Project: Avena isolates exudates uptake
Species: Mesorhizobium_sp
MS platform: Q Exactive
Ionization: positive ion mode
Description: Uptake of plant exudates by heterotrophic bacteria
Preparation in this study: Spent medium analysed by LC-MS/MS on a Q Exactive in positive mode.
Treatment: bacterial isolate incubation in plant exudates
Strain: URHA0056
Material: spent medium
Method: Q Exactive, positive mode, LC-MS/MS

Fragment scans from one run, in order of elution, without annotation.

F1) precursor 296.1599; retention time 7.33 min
No.	mz	Rel. Int. %
1	296.1616	100
2	250.0990	5
3	212.9681	5
4	184.0197	11
5	150.0779	23
6	141.9601	5
7	113.0015	5
8	88.0759	6
9	84.9510	4

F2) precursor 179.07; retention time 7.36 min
No.	mz	Rel. Int. %
1	179.0712	36
2	123.0444	27
3	105.0340	100
4	88.0223	6
5	79.0550	10
6	57.0346	14

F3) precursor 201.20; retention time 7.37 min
No.	mz	Rel. Int. %
1	201.1964	59
2	177.9812	6
3	102.0919	100
4	85.0654	4
5	62.0610	36

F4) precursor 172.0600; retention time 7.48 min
No.	mz	Rel. Int. %
1	172.0607	87
2	154.0501	34
3	128.0346	63
4	126.0553	100
5	100.0399	17
6	98.0607	14
7	84.0452	13
8	82.0659	14
9	82.0296	22
10	72.0453	10

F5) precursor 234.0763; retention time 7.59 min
No.	mz	Rel. Int. %
1	234.0776	75
2	198.8321	5
3	168.2093	5
4	144.9932	100
5	120.0657	9
6	112.0737	32
7	105.9506	5
8	88.0223	6
9	76.9477	5
10	76.8838	5

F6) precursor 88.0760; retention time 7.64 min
No.	mz	Rel. Int. %
1	88.0764	100
2	72.0816	25
3	72.0453	5
4	70.0660	33

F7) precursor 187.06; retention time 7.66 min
No.	mz	Rel. Int. %
1	187.0580	100
2	169.0974	2
3	104.9927	2
4	88.0223	45
5	83.0862	7

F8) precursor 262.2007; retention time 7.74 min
No.	mz	Rel. Int. %
1	262.2017	100
2	244.1912	11
3	221.0338	5
4	200.9520	3
5	195.8579	3
6	104.9928	36
7	99.9271	2
8	98.0483	2
9	96.8692	2

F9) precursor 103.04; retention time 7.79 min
No.	mz	Rel. Int. %
1	103.0399	100
2	74.0973	86
3	74.0611	13
4	62.9298	13
5	58.0661	45

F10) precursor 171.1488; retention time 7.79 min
No.	mz	Rel. Int. %
1	171.1495	100
2	126.0551	4
3	125.1081	8
4	89.0717	97
5	83.0863	9
6	72.0454	40

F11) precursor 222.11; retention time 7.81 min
No.	mz	Rel. Int. %
1	178.1231	59
2	158.0126	19
3	140.0024	18
4	136.0620	100
5	134.9969	8
6	119.0497	42
7	116.9866	24
8	98.9761	16
9	58.0662	35

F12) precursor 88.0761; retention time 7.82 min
No.	mz	Rel. Int. %
1	88.0765	100
2	72.0817	16
3	72.0453	4
4	70.0660	27

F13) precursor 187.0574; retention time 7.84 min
No.	mz	Rel. Int. %
1	187.0582	100
2	88.0224	23
3	83.0864	3

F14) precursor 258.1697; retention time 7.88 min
No.	mz	Rel. Int. %
1	258.1705	100
2	212.8119	3
3	123.1173	21
4	81.0705	3
5	58.0662	73

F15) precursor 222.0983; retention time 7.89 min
No.	mz	Rel. Int. %
1	222.0966	100
2	178.1233	12
3	158.0125	9
4	136.0620	62
5	134.9972	7
6	119.0494	8
7	116.9867	10
8	98.9760	30
9	58.0661	27
10	53.0290	5

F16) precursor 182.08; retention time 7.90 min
No.	mz	Rel. Int. %
1	182.0817	100
2	160.9760	2
3	140.0022	2
4	134.9966	10
5	116.9867	21
6	100.0512	4
7	98.9760	18
8	83.0867	2

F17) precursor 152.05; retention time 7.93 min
No.	mz	Rel. Int. %
1	152.0470	100
2	59.0740	26
3	58.0661	25

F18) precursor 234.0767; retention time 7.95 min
No.	mz	Rel. Int. %
1	234.0770	65
2	144.9934	100
3	121.0437	4
4	112.0740	25
5	67.9247	4

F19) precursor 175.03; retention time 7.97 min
No.	mz	Rel. Int. %
1	175.0274	26
2	157.0167	19
3	129.1050	100
4	129.0219	9
5	128.1011	12
6	98.9849	4

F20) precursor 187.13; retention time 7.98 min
No.	mz	Rel. Int. %
1	187.1266	58
2	105.0490	4
3	104.9926	6
4	88.0223	100
5	83.0863	17

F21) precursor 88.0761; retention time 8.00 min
No.	mz	Rel. Int. %
1	88.0765	100
2	72.0817	11
3	72.0454	4
4	70.0661	29

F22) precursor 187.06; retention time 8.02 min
No.	mz	Rel. Int. %
1	187.0581	100
2	142.0688	2
3	88.0223	47
4	83.0864	8

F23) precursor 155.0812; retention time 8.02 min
No.	mz	Rel. Int. %
1	155.0818	75
2	149.9726	4
3	137.0713	100
4	95.0612	53

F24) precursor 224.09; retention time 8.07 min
No.	mz	Rel. Int. %
1	224.0922	100
2	206.0810	27
3	165.0551	8
4	164.0718	6
5	161.0598	39
6	147.8204	4
7	130.0499	4
8	120.0448	13
9	107.0496	18
10	93.0442	3

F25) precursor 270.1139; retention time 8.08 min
No.	mz	Rel. Int. %
1	270.1147	26
2	212.0954	8
3	159.0887	7
4	104.0520	80
5	89.9917	7
6	86.0418	50
7	70.9209	6
8	60.0454	100

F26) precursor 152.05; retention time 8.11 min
No.	mz	Rel. Int. %
1	152.0475	100
2	135.0558	36
3	119.0973	3
4	92.0697	3
5	59.0741	20
6	58.0662	16

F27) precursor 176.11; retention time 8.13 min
No.	mz	Rel. Int. %
1	159.0134	8
2	157.0167	10
3	129.1051	100
4	129.0216	5

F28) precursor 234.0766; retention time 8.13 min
No.	mz	Rel. Int. %
1	234.0772	73
2	157.1231	4
3	144.9931	100
4	112.0740	29
5	85.9114	4

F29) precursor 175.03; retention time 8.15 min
No.	mz	Rel. Int. %
1	175.0273	92
2	157.0167	63
3	156.0656	18
4	129.1050	100
5	129.0218	30
6	128.1016	9
7	128.0710	7
8	98.9850	10
9	84.0452	6

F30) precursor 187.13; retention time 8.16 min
No.	mz	Rel. Int. %
1	187.1266	58
2	88.0224	100
3	83.0863	6

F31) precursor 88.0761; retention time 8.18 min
No.	mz	Rel. Int. %
1	88.0765	100
2	72.0817	10
3	72.0453	5
4	70.0661	30

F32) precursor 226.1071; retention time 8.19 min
No.	mz	Rel. Int. %
1	226.1078	12
2	107.0497	4
3	90.0557	10
4	60.0454	100

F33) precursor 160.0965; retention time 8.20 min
No.	mz	Rel. Int. %
1	160.0972	100
2	142.0861	7
3	118.9675	7
4	114.0920	41
5	114.0559	2
6	70.0660	22

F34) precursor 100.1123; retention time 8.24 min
No.	mz	Rel. Int. %
1	100.1127	27
2	84.0896	4
3	83.0864	100
4	59.0614	12
5	55.0553	39

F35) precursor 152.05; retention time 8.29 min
No.	mz	Rel. Int. %
1	152.0477	100
2	146.0690	3
3	138.9476	3
4	107.0493	3
5	84.0665	3
6	59.0741	26
7	58.0661	22

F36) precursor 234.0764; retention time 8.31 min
No.	mz	Rel. Int. %
1	234.0779	84
2	197.9845	5
3	149.9644	5
4	144.9934	100
5	112.0739	25

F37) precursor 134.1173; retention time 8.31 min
No.	mz	Rel. Int. %
1	134.1179	59
2	116.1077	25
3	98.0971	100

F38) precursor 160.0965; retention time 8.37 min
No.	mz	Rel. Int. %
1	160.0972	100
2	142.0868	9
3	118.9681	5
4	114.0919	52
5	114.0555	5
6	70.0661	34

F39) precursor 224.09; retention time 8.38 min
No.	mz	Rel. Int. %
1	224.0923	100
2	206.0815	20
3	165.0555	7
4	161.0601	24
5	138.0548	3
6	117.8383	3
7	107.0496	7
8	73.9399	3

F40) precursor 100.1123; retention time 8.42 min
No.	mz	Rel. Int. %
1	100.1128	29
2	84.0897	4
3	83.0864	100
4	59.0614	17
5	55.0553	42

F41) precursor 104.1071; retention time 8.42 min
No.	mz	Rel. Int. %
1	104.1077	100
2	73.0657	87
3	60.0817	4
4	58.0661	5
5	55.0553	24

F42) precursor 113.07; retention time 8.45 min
No.	mz	Rel. Int. %
1	113.0715	100
2	96.0813	2
3	96.0453	2
4	95.0611	14
5	86.0608	7
6	79.0550	2
7	70.0661	4
8	69.0708	2
9	69.0344	6
10	68.0504	4

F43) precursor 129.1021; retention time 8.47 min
No.	mz	Rel. Int. %
1	129.1031	100
2	112.0875	10
3	112.0762	10
4	111.0920	7
5	111.0816	4
6	98.0718	9
7	84.0816	37
8	84.0453	3
9	71.0500	3
10	70.0662	26

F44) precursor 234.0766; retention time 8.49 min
No.	mz	Rel. Int. %
1	234.0765	64
2	210.5925	5
3	171.4588	5
4	144.9934	100
5	112.0740	29

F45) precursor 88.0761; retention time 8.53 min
No.	mz	Rel. Int. %
1	88.0765	100
2	72.0818	19
3	72.0453	4
4	70.0661	32

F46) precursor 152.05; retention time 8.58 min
No.	mz	Rel. Int. %
1	152.0477	100
2	134.0608	7
3	107.0865	4
4	59.0740	23
5	58.0662	19

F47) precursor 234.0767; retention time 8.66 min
No.	mz	Rel. Int. %
1	234.0764	61
2	144.9932	100
3	112.0738	31

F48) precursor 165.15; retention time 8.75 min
No.	mz	Rel. Int. %
1	165.1536	9
2	160.0458	12
3	148.1273	67
4	143.0363	13
5	142.0352	91
6	137.0298	11
7	124.0248	10
8	119.0194	42
9	101.0088	8
10	88.1067	100

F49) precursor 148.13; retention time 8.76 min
No.	mz	Rel. Int. %
1	148.1273	64
2	121.0288	34
3	88.1067	100

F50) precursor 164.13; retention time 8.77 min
No.	mz	Rel. Int. %
1	164.1285	100
2	160.0458	9
3	148.1271	31
4	142.0353	54
5	137.0297	5
6	124.0248	6
7	120.1025	10
8	119.0194	19
9	102.0920	9
10	88.1067	45

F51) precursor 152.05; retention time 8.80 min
No.	mz	Rel. Int. %
1	152.0476	100
2	123.9881	4
3	115.9728	3
4	71.0191	3
5	59.0740	25
6	58.0661	19

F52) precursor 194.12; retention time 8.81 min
No.	mz	Rel. Int. %
1	194.1180	100
2	135.0444	36
3	133.0861	3
4	89.0604	13
5	58.0661	18

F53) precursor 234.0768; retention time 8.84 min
No.	mz	Rel. Int. %
1	234.0770	56
2	174.9019	5
3	144.9934	100
4	112.0736	33
5	102.1294	4
6	74.0840	5

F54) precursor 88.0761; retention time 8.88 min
No.	mz	Rel. Int. %
1	88.0765	100
2	72.0817	19
3	72.0453	5
4	70.0661	30

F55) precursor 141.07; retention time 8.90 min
No.	mz	Rel. Int. %
1	141.0661	41
2	134.9968	62
3	123.0558	94
4	119.0193	12
5	117.9901	9
6	116.9864	98
7	98.9760	100
8	81.0455	16
9	71.9527	11
10	56.9658	15

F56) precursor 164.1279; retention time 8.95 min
No.	mz	Rel. Int. %
1	164.1285	100
2	160.0462	8
3	148.1275	5
4	142.0353	62
5	137.0294	7
6	124.0247	5
7	120.1023	15
8	119.0194	26
9	102.0919	9
10	88.1067	8

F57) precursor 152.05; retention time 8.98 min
No.	mz	Rel. Int. %
1	152.0475	100
2	135.0558	5
3	124.0886	3
4	91.0268	3
5	59.0740	26
6	58.0661	21

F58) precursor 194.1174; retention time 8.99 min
No.	mz	Rel. Int. %
1	194.1180	100
2	135.0445	29
3	58.0662	16

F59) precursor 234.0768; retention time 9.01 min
No.	mz	Rel. Int. %
1	234.0775	60
2	203.1278	4
3	162.9048	4
4	144.9934	100
5	112.0739	32
6	90.1210	4

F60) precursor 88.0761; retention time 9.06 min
No.	mz	Rel. Int. %
1	88.0765	100
2	72.0817	23
3	72.0454	4
4	70.0661	33
